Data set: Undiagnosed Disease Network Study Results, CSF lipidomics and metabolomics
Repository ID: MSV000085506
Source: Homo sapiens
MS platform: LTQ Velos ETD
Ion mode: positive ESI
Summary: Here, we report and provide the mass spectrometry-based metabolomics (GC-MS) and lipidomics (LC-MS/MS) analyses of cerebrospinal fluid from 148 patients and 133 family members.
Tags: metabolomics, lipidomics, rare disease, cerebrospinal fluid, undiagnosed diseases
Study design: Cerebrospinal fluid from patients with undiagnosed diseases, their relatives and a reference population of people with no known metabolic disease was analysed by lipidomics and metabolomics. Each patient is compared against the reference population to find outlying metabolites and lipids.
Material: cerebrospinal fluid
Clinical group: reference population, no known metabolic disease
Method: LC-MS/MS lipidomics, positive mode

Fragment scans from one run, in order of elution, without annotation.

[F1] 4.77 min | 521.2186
abundant	303.181	461.202	463.198	465.245	503.377	504.320	515.438	516.144
less abundant	435.993	502.568

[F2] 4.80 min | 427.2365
abundant	185.088	269.275	295.243	315.179	367.168	369.157	409.322	410.337
less abundant	297.213	339.163

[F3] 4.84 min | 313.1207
abundant	83.068	175.022	257.037
less abundant	227.102	295.145
low abundance	231.106	253.049	267.225	271.084	283.113

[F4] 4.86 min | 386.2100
abundant	368.152	369.119
less abundant	192.133	326.016	341.953	351.271	354.222
low abundance	235.131	341.213	350.316

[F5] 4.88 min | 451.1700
abundant	331.132	377.093	387.195	395.103	433.156	451.165
less abundant	165.032	231.079	339.041	369.184

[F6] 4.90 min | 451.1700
abundant	387.138	395.016	433.087
less abundant	331.163
low abundance	377.047

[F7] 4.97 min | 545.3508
abundant	485.085	487.166	489.085	527.284	528.256
less abundant	469.281	488.108	500.165	510.162	536.782

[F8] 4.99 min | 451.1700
abundant	331.132	377.093	387.195	395.103	433.156	451.166
less abundant	165.032	231.079	339.041	369.184

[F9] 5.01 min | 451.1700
abundant	387.206	395.135	433.170
less abundant	394.237
low abundance	331.147	377.178

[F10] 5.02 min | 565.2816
abundant	451.167	509.219
less abundant	387.196	395.102	433.157
low abundance	135.011	237.291	338.698	449.226	549.162

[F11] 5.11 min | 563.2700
abundant	503.328	505.278	507.144	545.300	546.228	551.511
less abundant	325.363	527.278	544.176	556.941

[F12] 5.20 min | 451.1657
abundant	387.128	395.056	433.125
low abundance	331.094	395.790

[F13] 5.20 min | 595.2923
abundant	425.114	481.177
less abundant	213.055	409.110	539.229
low abundance	121.029	195.043

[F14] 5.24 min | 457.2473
abundant	156.139	213.009
less abundant	157.142	189.032	401.033	457.244
low abundance	98.096	137.059	177.031	325.165

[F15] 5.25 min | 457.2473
abundant	156.067	213.001	369.224	397.239	399.335	401.105	413.287	421.220	439.259	440.295

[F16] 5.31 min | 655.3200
abundant	369.184	543.193	599.256	655.319
less abundant	313.121
low abundance	181.027	283.111	487.130

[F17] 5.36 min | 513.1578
abundant	213.009	457.096
less abundant	245.095	401.033	513.159
low abundance	177.032	189.032

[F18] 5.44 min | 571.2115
abundant	553.314	554.403
less abundant	371.200	439.189	441.319	503.209	511.141	513.252	515.172	535.313

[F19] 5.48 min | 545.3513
abundant	255.170	267.134	343.272	371.387	415.353	448.433	457.293	485.251	486.043	541.263

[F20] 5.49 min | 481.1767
abundant	195.042	425.114	481.176
less abundant	165.032	181.027	245.095	313.121	369.051	369.184
low abundance	347.109

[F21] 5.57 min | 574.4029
abundant	539.286	556.429	557.373
less abundant	487.424	497.041	514.303	516.220	555.523	565.371	566.118

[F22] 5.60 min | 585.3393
abundant	216.122	371.227	525.288
less abundant	298.220	526.254	538.366
low abundance	159.074	331.208	416.263	453.302

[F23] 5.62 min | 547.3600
abundant	487.199	488.455	529.322	530.434	538.168	538.887
less abundant	475.240	489.471	503.243	541.025

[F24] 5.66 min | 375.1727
abundant	263.048	319.111	375.174

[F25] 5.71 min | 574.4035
abundant	556.419	557.418
less abundant	416.300	539.413	555.614
low abundance	415.264	417.348	488.400	514.097	529.342

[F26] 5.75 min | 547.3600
abundant	538.203	538.902
less abundant	475.035	487.288	529.319	530.394
low abundance	475.913

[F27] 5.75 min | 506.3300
abundant	376.177	377.180	432.238	433.242	489.306
less abundant	375.172	488.950
low abundance	266.915	321.115	424.987

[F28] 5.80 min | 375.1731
abundant	263.048	319.111	375.174

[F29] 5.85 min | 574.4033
abundant	420.318	451.433	452.395	514.254	539.315	555.796	556.555	557.456
less abundant	419.485	515.213

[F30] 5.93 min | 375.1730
abundant	263.048	319.111	375.174

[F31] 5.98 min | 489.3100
abundant	432.291	433.226	471.297	472.307
less abundant	376.175	377.155	431.474

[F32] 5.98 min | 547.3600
abundant	487.290	488.394	529.405	530.392
less abundant	471.339	538.246	538.913
low abundance	485.385	531.913	536.374

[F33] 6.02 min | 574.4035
abundant	421.212	481.148	539.296	556.341	557.343
less abundant	482.016	487.311	488.330	542.411	565.632

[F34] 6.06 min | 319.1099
abundant	263.015	301.199
less abundant	261.174
low abundance	273.217	283.195

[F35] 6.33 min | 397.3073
abundant	271.209	337.190	361.329	379.212
less abundant	209.168	267.142	309.232	339.132	351.349	388.711

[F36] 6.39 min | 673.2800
abundant	561.160	617.222	673.285
less abundant	331.088	387.151	505.096
low abundance	198.993

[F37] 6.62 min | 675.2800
abundant	507.094	563.157	619.220
less abundant	200.990	333.085	389.147	562.162	618.226	675.284
low abundance	561.160

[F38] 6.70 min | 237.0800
abundant	219.134
less abundant	105.015	109.137	123.128	177.226	179.130	191.205	195.145	201.111	209.198

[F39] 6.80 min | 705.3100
abundant	349.070	405.119	419.185	649.244
less abundant	687.561
low abundance	245.162	293.009	363.178	593.281	688.619

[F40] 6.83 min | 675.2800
abundant	507.094	563.157	619.220
less abundant	200.990	333.085	389.148	562.163	675.284
low abundance	506.101	618.226

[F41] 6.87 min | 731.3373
abundant	673.246	713.420
less abundant	671.100	672.389	675.167	714.502
low abundance	521.415	525.105	654.409	674.148

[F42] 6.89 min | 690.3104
abundant	613.330	647.433	672.535	673.567
less abundant	504.421	630.352	631.359	655.456	671.635	681.997

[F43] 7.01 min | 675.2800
abundant	563.157	619.220	675.282
less abundant	333.085	389.148	507.094	562.163	618.225

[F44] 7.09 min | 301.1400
abundant	167.108	255.170	273.235	283.181
less abundant	123.124	231.190	241.176	243.197	245.140	259.182

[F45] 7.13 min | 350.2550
abundant	171.090	218.113	350.253
less abundant	143.083	144.110	332.233
low abundance	115.064	305.240	333.224

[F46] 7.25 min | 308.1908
abundant	129.042	171.124	176.107	218.185	267.178	290.267
less abundant	168.205	272.304	285.102	291.252

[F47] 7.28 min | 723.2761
abundant	367.057	667.216
less abundant	423.076	437.121	611.149
low abundance	310.964	705.479	706.485

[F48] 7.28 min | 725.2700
abundant	312.998	369.061	439.140
less abundant	245.095	367.064	368.067	383.077	437.142	438.146	669.212

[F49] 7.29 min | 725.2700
abundant	369.022	669.183
less abundant	425.093	439.137	613.135	668.258
low abundance	367.044	368.054	438.130	667.319

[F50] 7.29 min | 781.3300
abundant	367.064	437.144	667.213	723.276
less abundant	261.098	270.748	360.112	423.130	539.206	682.697

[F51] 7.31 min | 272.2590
abundant	244.264	254.249	255.233	272.263
less abundant	95.086	111.044	226.254
low abundance	109.101	167.107	211.206

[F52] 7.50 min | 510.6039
abundant	163.118	164.124	191.090	192.097	193.103	210.130
less abundant	133.085	162.111
low abundance	134.091	209.123

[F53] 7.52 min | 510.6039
abundant	192.113	210.120	463.669	491.663
less abundant	163.093	191.112	193.091	209.257	211.110	493.421

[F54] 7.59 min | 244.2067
abundant	167.136	209.166	226.195	227.156
less abundant	123.098	140.140	185.215	201.168	202.174
low abundance	145.104

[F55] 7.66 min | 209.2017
abundant	149.043	167.032	182.187	191.039	192.148
less abundant	121.143	135.146	151.086	152.138	181.160

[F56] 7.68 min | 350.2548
abundant	171.084	218.133
less abundant	143.101	144.085	332.218
low abundance	115.138	333.195

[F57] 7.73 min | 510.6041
abundant	163.118	164.124	191.091	192.096	193.102	210.130
less abundant	133.085	162.111
low abundance	134.091	211.134

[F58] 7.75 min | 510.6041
abundant	192.142	210.152	463.679	491.701
less abundant	163.193	191.160	193.145	211.100	490.718
low abundance	162.184

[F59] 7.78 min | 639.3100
abundant	527.188	582.249	583.251
less abundant	393.088	394.091	395.093	526.185	639.315
low abundance	337.025	338.028

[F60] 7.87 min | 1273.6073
abundant	581.260	637.295
less abundant	525.179
low abundance	637.959

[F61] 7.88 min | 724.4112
abundant	434.274	637.452	638.497	659.374	689.576	692.437	706.659	707.415	709.704
less abundant	686.401

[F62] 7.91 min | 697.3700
abundant	659.290
less abundant	170.931	206.097	277.124	339.124	490.074	526.161	581.243	637.314	660.296

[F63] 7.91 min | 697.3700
abundant	637.331	659.307
less abundant	625.988	638.370	660.332	688.510
low abundance	679.553

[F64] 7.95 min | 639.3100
abundant	527.188	582.248	583.251
less abundant	394.091	395.093	526.185	639.314
low abundance	337.025	393.088	525.178

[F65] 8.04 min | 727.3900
abundant	613.271	669.334	727.387
less abundant	369.185	557.210	670.339
low abundance	525.165

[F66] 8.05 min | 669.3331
abundant	181.027	313.122	369.185	557.209	613.272	669.336
less abundant	245.095	283.111	370.188	614.278

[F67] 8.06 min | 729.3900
abundant	614.274	615.277	670.337	671.340
less abundant	369.184	370.187	558.213	613.272	669.333
low abundance	371.191

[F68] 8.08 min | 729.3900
abundant	669.478	670.349	671.280
low abundance	729.380

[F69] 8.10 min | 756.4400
abundant	613.272	669.335
less abundant	133.087	177.112	369.185
low abundance	184.073	323.931	530.955	650.011	723.285

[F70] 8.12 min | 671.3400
abundant	181.027	313.121	369.184	370.187	371.190	558.213	559.215	614.275	615.277	671.341

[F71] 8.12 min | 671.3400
abundant	613.758	614.399	615.136
less abundant	370.274	558.297
low abundance	369.265	557.313

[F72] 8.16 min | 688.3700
abundant	184.074
less abundant	125.889	187.114	214.983	275.346	293.976	354.986	385.664	559.193
low abundance	111.915

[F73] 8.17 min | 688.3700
abundant	671.379
less abundant	629.389	645.487	670.507
low abundance	184.053	471.115	600.330

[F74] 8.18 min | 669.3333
abundant	313.121	369.184	557.208	613.271	669.335
less abundant	181.027	245.095	283.110
low abundance	383.200	501.147

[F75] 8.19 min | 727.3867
abundant	369.184	613.271	669.335
less abundant	537.528	557.204	697.857
low abundance	114.863	122.861	342.000	464.336

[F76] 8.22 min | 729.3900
abundant	670.369	671.330
less abundant	669.480

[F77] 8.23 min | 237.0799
abundant	219.185
less abundant	104.105	123.151	135.150
low abundance	109.082	163.187	177.125	191.127	207.109	220.088

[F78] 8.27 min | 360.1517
abundant	311.157	325.252	343.265
less abundant	271.950	300.200	301.089	302.248	315.237
low abundance	287.002	344.969

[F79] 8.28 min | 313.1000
abundant	227.040	313.097
less abundant	208.033	209.030	224.029	225.043	226.044	241.039	242.039	243.035

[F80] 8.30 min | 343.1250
abundant	240.302	243.128	255.094	283.067	285.132	325.195
less abundant	269.016	282.354	307.319	326.277

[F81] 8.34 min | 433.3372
abundant	163.117	205.106	206.112	223.139	373.316
less abundant	133.109	162.111	191.113	204.100	372.310

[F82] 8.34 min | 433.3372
abundant	223.160	400.353	401.325	415.433
less abundant	133.085	205.130	206.125	372.346	373.313	414.408

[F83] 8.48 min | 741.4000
abundant	627.286	683.349	741.396
less abundant	369.183	684.354
low abundance	571.225	599.255	628.296	655.321

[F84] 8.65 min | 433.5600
abundant	133.059	415.461
low abundance	91.070	114.152	373.161

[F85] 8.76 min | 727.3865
abundant	669.421	709.716	716.664
less abundant	425.303	518.345	655.592	668.011	695.540	710.691	711.352

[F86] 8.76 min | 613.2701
abundant	313.121	369.184	557.208	613.272
less abundant	181.027	227.048	245.095	283.110	501.146
low abundance	189.032

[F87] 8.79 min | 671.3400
abundant	181.027	314.125	369.184	370.187	371.190	558.212	559.215	614.275	615.277	671.341

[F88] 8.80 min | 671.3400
abundant	613.586	614.318	615.170
less abundant	370.184	558.161
low abundance	369.248	371.173	559.161	593.285

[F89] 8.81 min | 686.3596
abundant	668.243	669.445
less abundant	243.287	265.044	477.368	601.080	626.266	628.513	630.325	641.626

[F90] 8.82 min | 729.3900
abundant	669.353	670.404	671.342
less abundant	614.364	711.567
low abundance	613.304	685.431	693.218	710.744	712.685

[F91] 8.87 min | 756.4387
abundant	669.274	671.521	696.446	697.336	698.311	713.346	738.698	739.481
less abundant	613.179	737.837

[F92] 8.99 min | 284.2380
abundant	224.109	266.215	267.254
less abundant	143.116	200.154	210.226	226.179	227.124	249.291	252.277

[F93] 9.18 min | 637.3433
abundant	353.189	525.225	581.286	637.345
less abundant	165.032	241.063	297.126	525.158
low abundance	239.084	393.088

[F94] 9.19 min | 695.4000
abundant	581.280	637.344	695.396
less abundant	353.188

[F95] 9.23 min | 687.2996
abundant	198.993	331.087	387.151	575.175	631.238	687.301
less abundant	519.112
low abundance	147.118	239.048

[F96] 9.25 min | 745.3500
abundant	685.211	701.431	702.548	727.410	728.617
less abundant	615.365	660.081	686.495	687.412	709.633

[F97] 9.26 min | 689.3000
abundant	200.990	333.085	389.148	577.173	633.236
less abundant	388.154	521.110	576.178	632.241	689.299

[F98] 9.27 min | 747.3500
abundant	687.426	688.443	729.591	730.447
less abundant	612.955	631.083	662.272	686.797	703.645	739.160

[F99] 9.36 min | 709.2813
abundant	651.323	709.282
low abundance	463.166	659.292

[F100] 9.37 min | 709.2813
abundant	651.295
less abundant	652.394	659.349
